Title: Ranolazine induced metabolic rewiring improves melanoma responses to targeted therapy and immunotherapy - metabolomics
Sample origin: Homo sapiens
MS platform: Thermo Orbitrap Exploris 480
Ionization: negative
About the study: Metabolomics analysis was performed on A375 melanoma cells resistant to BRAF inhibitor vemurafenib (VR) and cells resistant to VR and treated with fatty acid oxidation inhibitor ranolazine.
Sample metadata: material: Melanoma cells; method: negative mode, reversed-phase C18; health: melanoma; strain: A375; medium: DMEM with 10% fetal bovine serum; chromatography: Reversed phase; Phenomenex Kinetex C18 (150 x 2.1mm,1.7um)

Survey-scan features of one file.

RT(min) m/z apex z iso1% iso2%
3.01 614.358 3.6e5 - - -
3.01 329.288 1.5e5 - - -
3.01 571.326 1.1e5 - - -
3.01 755.527 1.0e5 - - -
3.01 171.139 9.9e4 - - -
3.01 97.323 9.0e4 - - -
3.01 243.124 6.2e4 - - -
3.01 242.221 5.5e4 - - -
3.01 298.070 5.3e4 - - -
3.02 457.226 2.5e5 - - -
3.02 161.046 1.4e5 - - -
3.02 111.000 1.0e5 - - -
3.02 468.282 1.0e5 - - -
3.02 100.934 1.0e5 - - -
3.02 100.004 8.0e4 - - -
3.02 175.080 6.8e4 - - -
3.02 229.108 6.8e4 - - -
3.02 97.328 6.8e4 - - -
3.02 848.666 6.3e4 - - -
3.02 99.009 5.7e4 - - -
3.02 521.397 5.5e4 - - -
3.02 341.270 2.3e5 1 23 -
3.02 337.311 8.5e4 - - -
3.02 129.976 5.3e4 - - -
3.02 647.306 5.0e4 - - -
3.03 215.033 5.0e4 - - -
3.03 74.025 5.8e4 - - -
3.04 536.406 6.7e4 - - -
3.04 743.336 5.1e4 - - -
3.05 142.020 7.0e4 - - -
3.05 367.253 5.9e4 - - -
3.05 478.294 5.1e4 - - -
3.06 659.372 5.4e5 1 45 30
3.06 106.041 3.3e5 - - -
3.06 741.331 2.7e5 1 55 -
3.06 686.391 2.6e5 1 38 -
3.06 196.028 1.0e5 - - -
3.06 389.278 5.2e4 - - -
3.06 469.284 5.1e4 - - -
3.06 669.401 3.6e5 1 51 15
3.06 97.328 7.0e4 - - -
3.06 403.324 1.5e5 - - -
3.06 357.280 1.1e5 - - -
3.06 143.108 8.2e4 - - -
3.07 136.863 5.3e4 - - -
3.07 491.359 1.0e5 - - -
3.08 467.314 1.7e5 - - -
3.08 477.343 5.3e4 - - -
3.08 599.526 4.0e5 1 41 -
3.08 879.636 2.1e5 1 53 -
3.08 399.252 1.2e5 - - -
3.08 276.058 5.6e4 - - -
3.09 615.360 1.4e5 - - -
3.09 807.603 1.2e5 1 65 -
3.09 162.914 6.6e4 - - -
3.09 315.254 5.0e4 - - -
3.09 65.015 6.0e5 - - -
3.09 301.238 5.2e5 1 26 -
3.09 131.036 4.8e5 - - -
3.09 323.220 4.4e5 1 22 -
3.09 145.052 4.4e5 - - -
3.09 65.059 4.3e5 - - -
3.09 161.914 4.0e5 - - -
3.09 495.318 3.3e5 1 42 -
3.09 242.176 3.1e5 - - -
3.09 355.158 2.2e5 - - -
3.09 157.052 1.6e5 - - -
3.09 65.170 1.6e5 - - -
3.09 291.210 1.6e5 - - -
3.09 538.377 1.0e5 - - -
3.09 65.057 1.0e5 - - -
3.09 661.527 9.9e4 - - -
3.09 588.528 8.6e4 - - -
3.09 68.171 8.4e4 - - -
3.09 395.292 7.0e4 - - -
3.09 276.054 6.2e4 - - -
3.09 883.534 5.0e4 - - -
3.10 275.054 5.6e5 - - -
3.10 227.398 4.1e5 - - -
3.10 277.051 2.4e5 - - -
3.10 340.210 2.2e5 - - -
3.10 171.067 1.6e5 - - -
3.10 561.438 1.6e5 1 49 -
3.10 669.299 1.4e5 - - -
3.10 392.284 1.4e5 - - -
3.10 317.250 1.2e5 - - -
3.10 570.331 9.3e4 - - -
3.10 159.067 8.1e4 - - -
3.10 160.936 7.3e4 - - -
3.10 293.207 6.3e4 - - -
3.10 85.029 6.1e4 - - -
3.10 302.073 5.9e4 - - -
3.10 125.900 5.8e4 - - -
3.10 313.192 3.9e5 1 21 34
3.10 419.151 2.3e5 1 14 47
3.10 418.344 1.9e5 - - -
3.10 789.592 1.2e5 1 52 -
3.10 897.813 1.0e5 1 72 -
3.10 705.571 9.8e4 - - -
3.10 229.067 8.0e4 - - -
3.10 597.350 7.0e4 - - -
3.10 158.950 6.8e4 - - -
3.10 619.435 6.0e4 - - -
3.10 180.034 3.2e5 - - -
3.10 395.151 1.2e5 - - -
3.10 680.478 1.1e5 - - -
3.10 513.355 9.5e4 - - -
3.10 126.905 7.2e4 - - -
3.10 542.301 6.6e4 - - -
3.10 179.056 6.3e4 - - -
3.10 369.258 5.8e4 - - -
3.11 137.892 2.0e5 - - -
3.11 84.009 9.8e4 - - -
3.11 201.957 8.0e4 - - -
3.11 97.328 6.3e4 - - -
3.11 521.398 5.4e4 - - -
3.12 201.906 7.5e4 - - -
3.12 269.212 6.0e4 - - -
3.13 341.174 5.2e5 - - -
3.13 327.254 6.7e4 - - -
3.13 573.310 6.4e4 - - -
3.13 639.557 2.9e5 - - -
3.13 98.619 2.7e5 - - -
3.13 377.236 2.4e5 1 19 -
3.13 389.326 1.6e5 - - -
3.13 98.730 1.2e5 - - -
3.13 733.503 1.2e5 - - -
3.13 424.274 1.1e5 - - -
3.13 339.207 8.6e4 - - -
3.13 537.489 8.0e4 - - -
3.13 392.317 7.0e4 - - -
3.13 756.644 6.7e4 - - -
3.13 574.478 6.4e4 - - -
3.13 97.328 6.2e4 - - -
3.13 486.273 6.1e4 - - -
3.13 349.236 6.0e4 - - -
3.13 317.225 6.0e4 - - -
3.13 364.255 5.3e4 - - -
3.13 127.040 5.0e4 - - -
3.14 119.947 1.4e5 - - -
3.14 146.966 1.1e5 - - -
3.14 513.365 5.9e4 - - -
3.15 363.252 1.6e5 - - -
3.15 755.641 7.7e4 - - -
3.15 255.087 5.9e4 - - -
3.15 596.526 5.5e4 - - -
3.15 572.481 1.3e5 1 43 -
3.15 640.561 1.0e5 - - -
3.15 98.731 9.4e4 - - -
3.15 174.887 6.8e4 - - -
3.15 97.328 5.7e4 - - -
3.15 393.295 1.4e5 - - -
3.15 366.221 6.9e4 - - -
3.15 185.118 6.2e4 - - -
3.15 969.568 5.0e4 - - -
3.16 66.010 7.8e4 - - -
3.16 99.020 7.5e4 - - -
3.16 68.014 7.3e4 - - -
3.16 69.009 7.2e4 - - -
3.16 221.121 3.9e5 - - -
3.16 596.348 1.2e5 - - -
3.17 627.354 8.8e4 - - -
3.17 342.178 8.5e4 - - -
3.17 603.309 5.9e4 - - -
3.17 127.040 5.0e4 - - -
3.17 198.932 5.5e4 - - -
3.17 656.459 5.1e4 - - -
3.18 159.030 7.7e4 - - -
3.18 420.296 1.1e5 - - -
3.19 393.261 9.7e4 - - -
3.19 417.307 8.0e4 - - -
3.19 877.572 4.9e4 - - -
3.20 143.108 6.4e4 - - -
3.20 106.041 5.1e5 - - -
3.20 143.991 1.4e5 - - -
3.20 307.264 1.1e5 - - -
3.21 417.205 1.5e5 1 17 34
3.21 196.029 1.1e5 - - -
3.21 441.250 8.2e4 - - -
3.21 92.928 1.3e5 - - -
3.21 131.990 7.1e4 - - -
3.21 229.144 5.1e4 - - -
3.22 128.010 5.8e5 - - -
3.22 135.895 5.0e5 - - -
3.22 132.900 2.3e5 - - -
3.22 138.890 5.7e4 - - -
3.22 876.569 1.3e5 - - -
3.22 118.970 8.3e4 - - -
3.22 215.033 6.1e4 - - -
3.22 99.009 6.1e4 - - -
3.22 257.103 5.3e4 - - -
3.23 257.139 6.7e4 - - -
3.23 430.215 8.5e4 - - -
3.23 134.047 5.3e4 - - -
3.24 106.041 3.4e5 - - -
3.24 185.082 7.5e4 - - -
3.24 121.944 6.4e4 - - -
3.24 287.114 5.5e4 - - -
3.24 145.052 4.8e5 - - -
3.24 171.067 1.3e5 - - -
